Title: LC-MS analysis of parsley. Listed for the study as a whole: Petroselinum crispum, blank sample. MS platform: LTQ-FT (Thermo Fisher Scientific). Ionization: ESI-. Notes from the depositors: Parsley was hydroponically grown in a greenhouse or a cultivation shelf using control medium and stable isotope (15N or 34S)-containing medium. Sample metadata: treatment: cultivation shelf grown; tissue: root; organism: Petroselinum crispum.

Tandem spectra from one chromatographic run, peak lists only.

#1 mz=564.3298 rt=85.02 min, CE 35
504.4426(9)
505.4129(20)
506.4225(100)

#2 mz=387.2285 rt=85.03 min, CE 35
300.3021(4)
341.2880(3)
342.2549(47)
344.1112(7)
369.1923(6)
370.3147(6)
371.3134(100)
372.2807(7)
373.2917(6)

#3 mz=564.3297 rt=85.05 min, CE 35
504.3550(100)

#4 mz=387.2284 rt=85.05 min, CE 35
231.2530(2)
341.3028(100)
342.3395(2)
358.3485(2)
369.1449(16)
371.3796(14)

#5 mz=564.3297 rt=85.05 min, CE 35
504.3842(87)
505.3444(100)

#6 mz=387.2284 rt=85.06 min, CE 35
298.2585(5)
314.1956(4)
341.4225(2)
342.3293(48)
344.2639(9)
355.3096(3)
369.4438(18)
370.3122(9)
371.2906(100)
372.2903(17)
373.4551(13)

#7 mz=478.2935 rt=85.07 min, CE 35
281.2553(100)

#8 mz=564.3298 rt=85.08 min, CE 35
504.3577(100)

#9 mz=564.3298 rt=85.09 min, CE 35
504.3907(43)
505.3834(100)

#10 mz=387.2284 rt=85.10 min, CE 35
134.9142(4)
207.0051(3)
303.8673(3)
317.3499(2)
342.2443(37)
344.1983(3)
346.3943(2)
352.3121(3)
369.6812(10)
371.3073(100)
372.4352(35)

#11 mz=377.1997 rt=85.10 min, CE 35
176.0585(5)
186.1627(2)
192.1396(4)
201.2542(10)
215.0637(13)
232.8460(13)
259.2843(3)
293.0449(27)
303.2946(9)
304.3572(4)
309.1435(3)
329.1392(2)
333.3070(25)
334.0349(3)
341.1757(98)
349.0869(6)
358.3396(24)
359.3050(100)

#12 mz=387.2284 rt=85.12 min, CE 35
341.2869(100)
368.8482(3)
369.4578(7)

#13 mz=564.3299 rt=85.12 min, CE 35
504.3368(100)

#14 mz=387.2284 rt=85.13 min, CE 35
118.9981(2)
176.1847(3)
190.8716(2)
291.2662(5)
292.7830(8)
314.1212(4)
326.2442(7)
333.7082(3)
342.2964(52)
343.8456(3)
349.7392(3)
365.4392(5)
369.7068(6)
370.7127(28)
371.4566(100)
372.4217(37)
373.2705(15)

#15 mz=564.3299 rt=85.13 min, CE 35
504.5093(32)
505.3889(100)

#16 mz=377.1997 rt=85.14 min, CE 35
124.9795(15)
215.1649(25)
237.1002(56)
261.2238(8)
285.0493(43)
292.9403(33)
297.0850(11)
302.0995(15)
303.2020(8)
308.9878(15)
315.3026(18)
317.3254(8)
333.3849(20)
338.9487(22)
341.2244(100)
358.7018(37)
359.3806(90)
360.3616(35)

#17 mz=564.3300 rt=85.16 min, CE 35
504.3709(100)

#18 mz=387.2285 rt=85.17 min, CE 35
218.0287(4)
261.0361(3)
300.3287(2)
303.7209(2)
312.2664(7)
314.2055(3)
337.2156(4)
341.2733(9)
342.3079(55)
343.6866(5)
358.3352(2)
367.8891(4)
370.0444(18)
371.3844(100)
372.3156(31)

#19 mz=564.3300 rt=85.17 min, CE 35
504.5037(29)
505.3970(100)

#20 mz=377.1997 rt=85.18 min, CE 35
158.8417(5)
196.1646(4)
201.2226(9)
215.0836(14)
247.0262(4)
248.9316(6)
270.2827(8)
271.1815(3)
277.0524(4)
284.9638(3)
291.1671(6)
293.0651(20)
307.1619(6)
328.7874(5)
333.1635(27)
340.2072(6)
341.1989(90)
359.4156(100)

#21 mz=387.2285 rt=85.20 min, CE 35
341.3026(100)
343.2626(3)
369.4136(6)
371.3312(7)
372.1201(3)

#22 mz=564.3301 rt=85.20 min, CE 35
504.3465(100)

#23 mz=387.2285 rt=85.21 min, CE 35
160.9491(4)
288.1248(2)
295.0990(6)
305.7101(5)
312.2352(3)
313.8421(13)
326.1517(10)
328.1084(2)
342.1875(26)
342.8759(9)
344.2920(24)
353.3384(3)
371.3743(100)
372.4000(44)
373.2544(4)

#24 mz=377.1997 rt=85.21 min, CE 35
152.8952(7)
195.0787(7)
215.2070(12)
228.9534(6)
253.1478(11)
285.3583(15)
291.1029(9)
292.9824(39)
297.3414(9)
309.2308(13)
310.0617(8)
331.2009(32)
333.0484(6)
341.2027(92)
346.9179(5)
358.0600(17)
359.2860(100)
360.3706(12)

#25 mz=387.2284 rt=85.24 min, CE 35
232.0573(2)
341.2329(100)
341.8711(3)
371.2683(16)

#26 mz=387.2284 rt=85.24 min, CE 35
249.1217(4)
289.2524(2)
292.9612(6)
296.3614(9)
314.3069(6)
320.0182(5)
342.2154(70)
344.2388(9)
351.8462(2)
369.7497(12)
371.2265(100)
372.4224(31)

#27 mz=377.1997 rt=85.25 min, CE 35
206.0291(12)
214.9083(3)
219.1023(3)
253.2575(8)
258.3195(6)
262.1532(6)
292.9942(18)
300.0740(11)
309.0123(9)
314.6991(8)
323.2635(8)
331.2324(13)
332.7693(3)
333.3770(34)
341.2032(100)
357.7706(12)
358.7666(63)
360.4429(16)

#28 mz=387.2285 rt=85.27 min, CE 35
313.3177(4)
341.2890(100)
369.2880(7)
371.3863(8)

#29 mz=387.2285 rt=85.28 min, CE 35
184.2282(3)
275.0905(2)
294.1879(3)
294.9534(3)
295.9736(2)
301.3665(3)
341.2746(3)
342.2792(45)
344.1382(8)
360.3506(7)
369.7978(10)
371.2942(100)
372.2911(22)
373.3575(14)

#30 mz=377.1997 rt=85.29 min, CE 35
214.9228(12)
220.1743(13)
275.1096(11)
279.9904(6)
285.1097(24)
293.1234(33)
305.1149(7)
314.2102(10)
315.2327(10)
330.7515(23)
332.6510(19)
333.2795(21)
334.0778(13)
341.1998(100)
349.0779(10)
357.1475(8)
358.9447(88)
359.7916(23)
